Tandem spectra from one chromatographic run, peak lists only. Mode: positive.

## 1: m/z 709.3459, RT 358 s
m/z;intensità
133.0870;73
291.1182;75
297.2386;104
370.2522;78
387.2527;75
469.2602;85
529.2762;129
649.3250;133
707.4551;83
709.3391;999

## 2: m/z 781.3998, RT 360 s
m/z;intensità
177.1114;178
185.1346;167
541.3087;156
641.3488;156
663.3299;230
664.3441;148
721.3831;373
723.3566;244
779.3860;672
781.3954;999

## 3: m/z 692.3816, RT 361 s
m/z;intensità
133.0995;393
199.1474;470
255.2072;747
615.3431;999
633.3321;621
635.3347;824
637.3218;829
689.4542;597
690.4454;480
692.3771;732

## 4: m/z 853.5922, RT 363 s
m/z;intensità
175.1330;33
291.2264;32
371.2444;34
373.2160;29
453.2566;32
849.6158;35
850.5175;48
851.5040;41
851.5477;38
853.5873;999

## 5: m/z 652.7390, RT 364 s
m/z;intensità
87.0421;276
89.0578;719
133.0837;999
177.1108;320
221.1352;226
355.2269;219
495.2547;207
650.7513;350
651.0838;229
652.7357;411

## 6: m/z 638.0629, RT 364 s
m/z;intensità
89.0586;613
127.1467;198
133.0856;999
177.1100;437
221.1368;246
247.2070;235
291.2458;209
635.4092;360
636.4044;501
638.0636;365

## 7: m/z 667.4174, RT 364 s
m/z;intensità
89.0584;643
133.0859;999
177.1140;445
199.1256;247
221.1370;270
451.2343;219
661.7358;245
665.4276;803
665.7618;362
667.4113;704

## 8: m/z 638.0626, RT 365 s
m/z;intensità
85.1007;341
89.0583;999
133.0843;931
177.1131;390
227.1964;262
291.2297;279
635.3876;414
636.0709;274
636.4041;482
638.0570;681

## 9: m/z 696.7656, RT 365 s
m/z;intensità
87.0446;169
89.0584;435
124.0791;170
133.0847;595
177.1094;281
315.2322;276
637.3174;416
694.7728;413
695.1102;367
696.7633;999

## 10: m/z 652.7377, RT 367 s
m/z;intensità
89.0585;743
133.0848;805
144.0771;289
166.0889;320
177.1106;429
221.1397;288
291.2296;231
650.7463;312
651.0774;304
652.7404;999

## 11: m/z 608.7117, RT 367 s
m/z;intensità
89.0585;999
133.0849;795
144.0751;305
166.0881;371
177.1119;464
188.1019;315
451.2243;302
606.7191;340
607.0563;387
608.7112;416

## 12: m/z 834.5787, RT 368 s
m/z;intensità
89.0584;113
133.0848;128
177.1104;52
227.1997;999
228.2031;129
291.2336;23
817.5568;37
832.5453;68
833.0524;42
834.5790;535

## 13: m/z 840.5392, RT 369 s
m/z;intensità
89.0582;15
227.1996;40
228.2040;31
229.2062;16
639.3549;27
836.5860;28
837.5024;54
838.0022;45
838.5063;33
840.5388;999

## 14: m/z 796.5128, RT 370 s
m/z;intensità
227.1998;25
228.2024;22
595.3314;18
792.5589;26
793.4749;42
793.9765;39
794.4806;21
796.5124;999

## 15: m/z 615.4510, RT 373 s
m/z;intensità
89.0589;40
133.0849;49
177.1113;25
227.2000;999
228.2030;151
229.2058;16
597.4222;182
598.4247;66
599.4276;16
615.4519;196

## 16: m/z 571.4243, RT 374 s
m/z;intensità
89.0588;37
133.0846;36
177.1116;19
227.2000;999
228.2032;149
229.2054;15
553.3950;163
554.3977;52
571.4247;103

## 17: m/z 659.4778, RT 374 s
m/z;intensità
89.0589;53
133.0851;68
177.1097;26
227.1999;999
228.2033;147
463.2490;21
597.4217;22
641.4494;114
642.4493;33
659.4766;178

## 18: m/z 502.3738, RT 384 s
m/z;intensità
89.0583;285
121.0632;120
133.0858;122
165.0914;132
177.1106;186
247.2022;232
359.2064;407
485.3453;999
486.3494;222
502.3767;549

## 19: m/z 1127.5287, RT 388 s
m/z;intensità
827.4205;73
885.4644;67
887.4349;78
888.4588;66
1007.5344;143
1008.4904;69
1067.5239;78
1124.5477;98
1125.5370;357
1127.5319;999

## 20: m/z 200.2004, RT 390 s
m/z;intensità
83.0861;157
97.0990;57
128.1419;46
131.0838;49
140.1256;77
157.0836;55
157.9627;37
176.9746;53
181.9561;66
200.1989;999

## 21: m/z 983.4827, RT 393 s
m/z;intensità
361.2921;81
683.3797;83
743.3909;89
744.4037;105
863.4412;120
923.4712;145
979.5016;118
981.5065;402
981.6402;177
983.4879;999

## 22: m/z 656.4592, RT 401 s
m/z;intensità
87.0436;180
133.0839;90
146.0945;61
177.1102;102
199.1678;60
227.1999;999
228.2020;142
653.3860;67
654.9207;49
656.4615;669

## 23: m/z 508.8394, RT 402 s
m/z;intensità
89.0590;120
133.0834;91
177.1109;94
210.1169;56
227.2000;62
255.2313;999
256.2326;178
500.3291;58
507.2966;95
508.8401;47

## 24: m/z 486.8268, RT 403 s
m/z;intensità
89.0589;57
133.0875;80
177.1105;67
211.2040;32
255.2310;999
256.2338;168
478.3066;36
478.8066;32
485.3112;85
486.8229;39

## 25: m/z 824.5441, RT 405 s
m/z;intensità
255.2321;28
256.2343;26
595.3289;20
820.5918;19
821.5955;20
824.5430;999

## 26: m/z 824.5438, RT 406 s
m/z;intensità
255.2313;27
256.2348;24
595.3273;15
820.5930;22
824.5432;999

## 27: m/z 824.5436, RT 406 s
m/z;intensità
255.2306;36
256.2339;28
595.3295;26
820.5906;25
821.5936;16
824.5436;999

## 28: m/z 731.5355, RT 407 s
m/z;intensità
89.0586;52
133.0845;59
177.1113;29
255.2311;999
256.2346;168
257.2364;19
507.2797;17
713.5063;112
714.5073;45
731.5352;336

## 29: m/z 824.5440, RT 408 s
m/z;intensità
255.2326;29
256.2337;27
595.3297;27
820.5910;21
821.5959;13
824.5448;999

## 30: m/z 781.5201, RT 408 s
m/z;intensità
779.5142;999
781.5208;112

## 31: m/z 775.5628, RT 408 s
m/z;intensità
89.0587;52
133.0847;74
177.1112;23
255.2312;999
256.2352;176
299.2587;13
551.3020;25
757.5322;51
758.5349;23
775.5611;218

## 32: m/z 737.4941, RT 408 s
m/z;intensità
507.2782;11
735.4879;999
737.4944;108

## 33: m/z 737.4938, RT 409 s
m/z;intensità
507.2774;10
735.4875;999
737.4952;103

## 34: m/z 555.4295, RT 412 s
m/z;intensità
89.0590;25
133.0842;30
177.1112;14
255.2314;999
256.2346;182
257.2393;16
537.4005;141
538.4026;38
539.4069;14
555.4293;55

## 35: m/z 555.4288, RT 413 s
m/z;intensità
89.0588;23
133.0847;29
177.1120;15
255.2311;999
256.2348;171
257.2397;15
537.4002;158
538.4017;57
555.4302;76

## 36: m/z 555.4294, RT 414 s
m/z;intensità
89.0585;19
133.0838;33
177.1108;18
255.2312;999
256.2349;167
257.2380;21
537.4006;186
538.4039;49
539.4070;13
555.4314;76

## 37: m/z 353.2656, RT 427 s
m/z;intensità
85.0469;108
129.0893;83
165.1557;75
292.1795;92
303.3129;83
313.2927;83
331.3062;999
338.3381;108
350.3125;92
353.2686;560

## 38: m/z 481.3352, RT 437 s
m/z;intensità
89.0579;179
133.0863;88
155.0995;51
175.0980;31
177.1095;134
221.1380;33
239.2320;55
283.2628;999
284.2663;219
479.3323;62

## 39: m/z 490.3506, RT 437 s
m/z;intensità
85.1014;54
89.0579;90
133.0857;97
171.1368;48
188.1010;97
232.1301;85
283.2615;999
284.2657;184
285.2643;43
481.2517;37

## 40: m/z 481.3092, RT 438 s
m/z;intensità
87.0420;44
89.0583;157
133.0848;164
155.0980;50
177.1107;138
239.2331;62
283.2631;862
284.2668;180
479.3318;38
481.3083;999

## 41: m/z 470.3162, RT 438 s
m/z;intensità
89.0584;72
188.1046;51
210.1164;71
239.2347;54
283.2648;999
284.2652;271
285.2704;62
351.2042;71
467.3007;35
470.3182;55

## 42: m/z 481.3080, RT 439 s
m/z;intensità
80.0535;14
89.0587;119
133.0851;108
155.0990;15
177.1110;83
221.1366;14
239.2397;31
283.2623;564
284.2653;114
481.3064;999

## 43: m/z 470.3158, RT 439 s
m/z;intensità
83.0845;48
89.0604;54
95.0844;47
133.0848;104
166.0887;52
188.0999;63
239.2348;86
283.2621;999
284.2657;311
377.2132;54

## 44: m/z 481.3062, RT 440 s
m/z;intensità
89.0587;58
133.0851;101
177.1109;46
188.1007;16
239.2365;30
283.2629;389
284.2648;97
285.2725;18
479.3307;16
481.3063;999

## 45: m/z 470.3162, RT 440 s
m/z;intensità
83.0827;31
85.0995;39
89.0586;62
133.0875;37
221.1395;77
232.1250;36
239.2351;82
283.2632;999
284.2650;148
470.3159;182

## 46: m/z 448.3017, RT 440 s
m/z;intensità
83.0837;77
89.0583;86
95.0832;64
133.0832;91
171.1390;186
172.1414;72
183.1466;64
183.1741;57
283.2617;999
284.2658;230

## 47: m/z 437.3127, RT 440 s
m/z;intensità
89.0578;247
98.9843;405
110.1047;60
133.0852;255
165.1658;56
177.1108;135
239.2359;106
240.2515;71
283.2609;999
284.2646;123

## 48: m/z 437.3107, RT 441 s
m/z;intensità
89.0575;303
98.9824;188
133.0826;361
155.0992;75
177.1114;107
239.2408;66
283.2126;69
283.2634;999
284.2651;167
377.2643;64

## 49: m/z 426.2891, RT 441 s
m/z;intensità
83.0836;101
109.1078;119
115.0571;144
166.0885;94
177.1143;101
188.1065;112
239.2310;206
247.2537;126
283.2612;999
284.2643;357

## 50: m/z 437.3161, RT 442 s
m/z;intensità
89.0581;248
98.9838;617
133.0838;153
177.1163;105
197.1641;50
221.1401;63
239.2363;123
283.2623;999
284.2619;247
434.2287;63

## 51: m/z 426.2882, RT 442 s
m/z;intensità
97.1035;165
133.0815;181
165.1576;220
175.0934;170
237.2216;154
239.2381;230
283.1744;137
283.2617;999
284.2668;263
299.1790;137

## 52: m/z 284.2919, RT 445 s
m/z;intensità
83.0853;105
85.0979;201
97.1011;129
242.2800;113
247.2386;77
259.8894;85
284.2950;999

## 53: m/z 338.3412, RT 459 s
m/z;intensità
93.0704;96
95.0848;117
114.0871;86
114.1250;90
150.1348;100
163.1268;131
296.2932;86
303.7378;96
321.3179;110
338.3374;999

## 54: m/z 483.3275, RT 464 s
m/z;intensità
100.0748;60
210.1236;50
227.1999;52
231.1772;50
308.1842;49
444.1021;56
480.3536;55
481.2797;52
481.3508;856
483.3310;999

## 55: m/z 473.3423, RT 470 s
m/z;intensità
89.0608;193
133.0860;253
134.0884;69
171.1359;134
177.1111;147
227.1999;203
311.2931;999
312.3000;217
470.3554;207
471.3258;140

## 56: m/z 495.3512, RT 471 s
m/z;intensità
89.0590;232
131.0690;37
133.0855;295
155.0974;43
175.0946;38
177.1119;158
199.1228;34
221.1373;63
311.2935;999
312.2992;171

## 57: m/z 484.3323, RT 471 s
m/z;intensità
154.1658;46
188.1012;39
232.1323;38
249.2080;39
267.2733;106
311.2920;999
312.2924;141
313.2948;87
481.3635;46
482.3621;43

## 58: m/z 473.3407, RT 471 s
m/z;intensità
87.0423;78
89.0581;161
133.0849;248
171.1353;58
177.1100;207
227.1976;91
267.2650;65
311.2933;999
312.2985;177
470.3552;89

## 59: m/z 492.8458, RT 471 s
m/z;intensità
89.0583;203
90.0637;33
133.0850;184
175.0994;31
177.1101;76
221.1390;40
267.2733;64
297.2776;51
311.2933;999
312.2967;208

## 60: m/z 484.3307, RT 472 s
m/z;intensità
87.0431;55
89.0581;102
133.0832;90
166.0872;62
177.1145;91
210.1153;113
267.2668;69
311.2945;999
312.2949;249
482.3531;49

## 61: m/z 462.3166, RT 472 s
m/z;intensità
83.0816;59
89.0579;174
107.0718;69
109.0991;67
117.0915;63
141.1721;67
177.1123;65
311.2940;999
312.3145;77
313.3179;69

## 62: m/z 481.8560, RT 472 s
m/z;intensità
83.0841;103
85.0978;57
89.0594;111
117.0893;67
188.1010;45
254.1467;77
267.2672;110
311.2940;999
312.3008;336
480.2963;66

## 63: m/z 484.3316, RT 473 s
m/z;intensità
89.0594;45
97.0987;43
109.1010;30
133.0882;50
144.0753;46
166.0916;33
173.1498;41
267.2671;55
311.2934;999
312.2975;213

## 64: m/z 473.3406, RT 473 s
m/z;intensità
89.0581;156
131.0706;46
133.0854;227
177.1122;102
178.1129;29
199.1271;29
221.1398;46
311.2937;999
312.2993;131
471.3304;49

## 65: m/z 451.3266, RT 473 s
m/z;intensità
89.0584;191
90.0636;55
98.9831;112
133.0839;208
171.1366;149
177.1129;302
183.1726;55
227.1999;75
311.2943;999
312.2951;428

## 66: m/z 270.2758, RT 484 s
m/z;intensità
85.0627;62
95.0860;58
98.1016;31
144.1361;41
270.2796;999

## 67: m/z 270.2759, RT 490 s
m/z;intensità
81.0701;16
83.0846;16
85.0991;20
111.1142;19
174.1386;14
230.1263;16
230.2359;15
257.0730;16
266.1463;16
270.2783;999

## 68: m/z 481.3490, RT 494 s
m/z;intensità
87.0434;133
115.1091;65
117.0873;49
145.0867;133
259.1325;73
335.2634;62
461.4092;57
478.9785;49
479.3501;68
481.3518;999

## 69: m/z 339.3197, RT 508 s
m/z;intensità
88.0753;564
97.0998;902
139.1142;580
149.1296;918
167.1420;676
184.1680;628
210.1882;564
212.2012;548
303.3087;709
321.3242;999

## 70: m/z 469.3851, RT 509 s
m/z;intensità
155.0082;29
178.1128;29
192.1483;34
304.1738;40
341.2769;30
466.4568;32
466.5358;75
467.3416;268
467.5322;68
469.3890;999

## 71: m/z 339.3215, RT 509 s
m/z;intensità
97.0967;647
123.0964;568
125.1314;627
135.1130;607
139.1531;783
165.1648;607
198.1830;960
321.3101;999
322.3140;568
337.3198;705

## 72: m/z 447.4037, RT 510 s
m/z;intensità
89.0583;271
114.1365;131
133.0843;447
151.0963;202
177.1117;382
195.1211;558
311.2940;398
311.3787;127
445.2364;428
447.4081;999

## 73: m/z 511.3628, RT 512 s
m/z;intensità
142.0223;76
204.1567;73
221.2037;73
233.1801;95
283.2677;115
299.3277;83
508.5436;317
509.5474;188
509.5764;127
511.3618;999

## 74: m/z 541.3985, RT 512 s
m/z;intensità
87.0410;85
133.0892;72
259.1512;91
281.3047;79
282.2652;76
283.2813;131
284.2599;93
538.5383;157
539.3323;74
541.4049;999

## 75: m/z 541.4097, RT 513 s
m/z;intensità
126.0452;77
203.1287;91
227.2014;212
233.1732;71
249.1154;71
282.2771;141
283.2669;93
311.2878;83
522.4171;75
541.4063;999

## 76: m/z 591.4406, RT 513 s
m/z;intensità
115.1099;144
117.0897;288
175.1294;278
227.1995;573
233.1741;148
310.3069;301
311.2956;999
312.2963;331
588.3814;632
588.8864;713

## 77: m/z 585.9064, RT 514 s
m/z;intensità
99.0781;188
117.0907;246
175.1324;474
183.1722;289
227.1987;999
228.2055;282
558.0165;175
583.4214;188
583.4509;172
585.9087;165

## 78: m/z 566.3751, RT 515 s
m/z;intensità
117.0508;93
199.1693;105
227.1992;999
228.2074;117
282.2738;121
310.3059;182
311.2950;530
541.3740;105
564.4494;200
566.3727;883

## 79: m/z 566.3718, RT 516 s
m/z;intensità
175.1274;103
227.1997;430
228.2047;236
282.2774;289
310.3102;165
311.2974;225
312.2945;135
327.3396;134
564.4444;98
566.3738;999

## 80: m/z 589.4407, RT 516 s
m/z;intensità
87.0414;130
99.0787;182
101.0950;130
115.1115;385
116.1129;149
117.0891;999
173.1534;390
175.1324;224
233.1752;392
586.0527;135

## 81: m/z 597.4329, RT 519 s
m/z;intensità
81.0305;15
87.0427;24
115.1113;37
117.0893;28
173.1527;27
185.1339;21
233.1740;16
243.1748;18
594.4911;25
597.4334;999

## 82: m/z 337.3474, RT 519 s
m/z;intensità
123.1179;437
143.0813;562
167.1436;640
184.1806;655
193.1939;468
240.2365;999
285.2585;484
303.2970;453
321.3063;453
322.3226;671

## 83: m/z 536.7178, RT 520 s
m/z;intensità
99.0783;203
115.0751;198
117.0901;738
175.1354;173
186.1256;414
233.1720;181
282.2792;999
299.0558;206
339.3187;165
371.1002;151

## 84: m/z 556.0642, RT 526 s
m/z;intensità
115.0711;108
117.0920;261
175.1340;156
178.1053;65
186.1245;68
204.1552;75
286.2170;60
389.8030;62
553.4065;999
554.4119;505

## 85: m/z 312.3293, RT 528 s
m/z;intensità
127.1426;59
173.1339;94
223.0523;50
231.1094;67
237.1102;53
237.2448;70
252.2742;62
275.1841;62
293.2078;47
312.3262;999

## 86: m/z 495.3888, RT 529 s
m/z;intensità
81.0668;96
85.0991;82
98.9829;999
267.1716;313
435.2935;82
435.3563;161
436.3656;99
457.3291;90
458.2996;96
493.5328;104

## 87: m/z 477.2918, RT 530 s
m/z;intensità
80.9732;27
98.9836;999
253.0397;26
267.1700;162
309.1011;41
365.1718;60
421.2274;26
435.3590;165
436.3611;93
477.2931;20

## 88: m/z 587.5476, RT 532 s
m/z;intensità
87.0443;98
115.0751;142
179.1163;104
203.1837;101
204.1475;101
235.1612;104
291.2105;101
585.4490;142
585.5780;126
587.5558;999

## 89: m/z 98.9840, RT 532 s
m/z;intensità
98.9832;999
99.0520;84
99.0869;30

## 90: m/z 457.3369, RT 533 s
m/z;intensità
85.0285;91
137.0108;72
179.0934;109
188.0437;59
321.2798;62
323.0526;78
326.2793;62
411.2501;59
425.3496;59
457.3413;999

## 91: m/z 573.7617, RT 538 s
m/z;intensità
81.0290;244
87.0422;190
99.0793;238
115.0774;202
117.0911;999
146.1090;162
157.1041;235
175.1333;352
186.1247;470
233.1747;403

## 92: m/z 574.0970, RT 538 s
m/z;intensità
87.0436;407
99.0780;296
108.0845;204
117.0888;999
159.1378;296
175.1349;328
186.1235;576
233.1723;484
291.2296;207
407.3121;213

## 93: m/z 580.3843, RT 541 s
m/z;intensità
117.0892;999
175.1319;506
186.1306;317
243.9448;297
255.2307;992
283.2596;338
309.1353;284
331.2109;270
447.2925;351
563.5497;324

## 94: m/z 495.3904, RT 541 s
m/z;intensità
85.0994;111
87.0408;111
89.0614;70
98.9825;999
147.1176;64
157.1157;94
187.0359;119
435.3613;189
457.3431;117
493.2245;78

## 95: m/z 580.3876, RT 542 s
m/z;intensità
108.0875;160
117.0915;222
186.1188;176
227.1998;158
233.1726;178
244.1661;209
255.2316;172
273.1887;185
535.5281;156
580.3923;999

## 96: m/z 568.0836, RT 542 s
m/z;intensità
281.2968;174
282.2788;999
283.2824;203
299.3054;187
309.3253;122
310.3099;872
311.3132;261
327.3373;151
565.5660;811
566.5707;446

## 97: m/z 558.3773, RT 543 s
m/z;intensità
117.0881;347
124.0817;517
155.0842;197
223.9445;204
227.1977;258
228.2057;238
330.2319;217
500.8808;204
555.5740;245
558.3708;999

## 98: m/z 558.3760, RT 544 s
m/z;intensità
87.0422;414
124.0861;999
203.1246;155
227.2039;183
391.2081;167
503.3307;159
555.3405;203
555.4268;163
556.4003;430
558.3771;955

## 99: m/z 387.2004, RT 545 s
m/z;intensità
162.9034;64
205.1930;57
254.9979;77
322.3130;74
335.8061;112
339.1434;59
342.1883;79
371.1740;74
385.2576;151
387.1963;999

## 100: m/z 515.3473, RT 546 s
m/z;intensità
79.0191;230
84.0431;946
98.9825;999
109.1027;203
137.1292;166
150.1362;198
200.1441;166
435.3661;208
512.5068;192
513.3425;246

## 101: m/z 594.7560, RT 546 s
m/z;intensità
117.0891;999
146.1078;115
157.1024;102
175.1319;449
186.1220;260
233.1754;360
244.1669;130
310.3082;295
349.2642;111
591.3627;111

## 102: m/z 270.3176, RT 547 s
m/z;intensità
85.1011;580
117.0895;870
124.1103;773
181.0808;709
199.1678;870
202.1303;999
209.1524;902

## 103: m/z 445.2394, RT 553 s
m/z;intensità
149.0234;156
165.0864;74
168.0388;65
174.0959;85
175.1079;65
203.1045;74
236.0738;115
300.1804;57
443.3390;410
445.2386;999

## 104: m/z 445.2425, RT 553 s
m/z;intensità
165.0844;68
265.1491;66
280.7360;75
345.1933;94
399.2342;137
402.0940;85
429.0873;73
443.3338;577
443.3807;80
445.2390;999

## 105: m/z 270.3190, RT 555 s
m/z;intensità
125.0981;77
137.0804;90
147.1140;123
151.1480;52
202.8691;82
231.2468;60
252.1971;47
254.8604;77
270.3174;999

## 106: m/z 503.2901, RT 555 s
m/z;intensità
117.0934;579
299.1380;509
323.2796;561
383.8589;613
400.9865;438
457.2065;596
457.2692;964
482.9626;631
501.3407;999
501.3795;982

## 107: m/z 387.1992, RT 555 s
m/z;intensità
149.1287;94
151.1136;89
177.1641;83
190.9030;70
291.7551;113
339.3425;99
341.1920;121
371.2281;107
385.2571;271
387.1987;999

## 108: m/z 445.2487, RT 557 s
m/z;intensità
98.9865;234
123.0763;234
127.1088;243
133.1000;224
159.0573;234
166.0410;448
326.2478;234
399.2421;411
443.2989;607
443.3365;999

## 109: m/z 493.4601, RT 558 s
m/z;intensità
98.9827;999
116.9950;151
197.1487;82
267.1694;231
283.1754;80
435.3627;412
457.4273;84
475.4425;123
478.5013;142
491.2852;76

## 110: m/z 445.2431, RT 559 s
m/z;intensità
87.0388;119
167.0465;107
206.8920;119
237.2212;127
333.0965;115
399.2377;376
405.0741;127
443.1775;115
443.2919;135
443.3284;999

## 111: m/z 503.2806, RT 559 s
m/z;intensità
87.0392;67
98.9798;74
293.1579;69
336.2206;72
351.2880;74
399.2318;102
457.2762;87
487.4408;67
501.3515;136
503.2849;999

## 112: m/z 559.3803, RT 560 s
m/z;intensità
98.9880;97
122.9825;100
124.0867;278
144.0954;97
195.1366;106
538.5346;120
539.5129;152
556.3751;157
556.5210;109
559.3792;999

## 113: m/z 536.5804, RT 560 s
m/z;intensità
198.9054;140
281.2932;115
282.2799;999
283.2786;370
284.2889;153
299.3068;188
311.2962;93
372.0886;128
498.3102;96
536.5745;779

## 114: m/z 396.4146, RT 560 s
m/z;intensità
133.0858;447
175.1326;841
200.2001;999
296.2936;605
340.3548;657
349.3019;500
350.3245;631
394.1954;710
394.3242;605
394.3981;578

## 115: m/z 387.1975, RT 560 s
m/z;intensità
81.0677;92
89.0575;69
131.0680;78
173.1380;72
241.1042;72
284.1586;66
385.2581;193
385.3090;95
385.3430;156
387.1982;999

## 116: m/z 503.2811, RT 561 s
m/z;intensità
98.9826;107
116.9942;100
202.8948;83
235.0840;87
235.2418;120
313.8276;90
457.2707;326
496.8064;77
501.3442;123
503.2813;999

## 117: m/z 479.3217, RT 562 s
m/z;intensità
98.9838;999
116.9929;177
124.9338;126
267.1743;257
268.1752;144
435.3560;175
436.3607;120
437.3550;118
477.3115;111
479.3216;434

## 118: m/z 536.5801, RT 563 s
m/z;intensità
98.9822;64
147.0643;50
254.2441;59
264.1773;52
281.2954;170
282.2798;663
283.2848;83
284.2953;56
299.3050;123
536.5795;999

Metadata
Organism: Homo sapiens
Mass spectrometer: maXis
Study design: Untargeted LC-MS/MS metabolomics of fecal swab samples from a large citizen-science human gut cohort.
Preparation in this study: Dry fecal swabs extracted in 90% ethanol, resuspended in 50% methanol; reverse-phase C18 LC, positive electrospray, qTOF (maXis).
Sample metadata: clinical group: healthy; extract: 90% ethanol, resuspended in 50% methanol; material: feces
Title: AmericanGut3K dataset
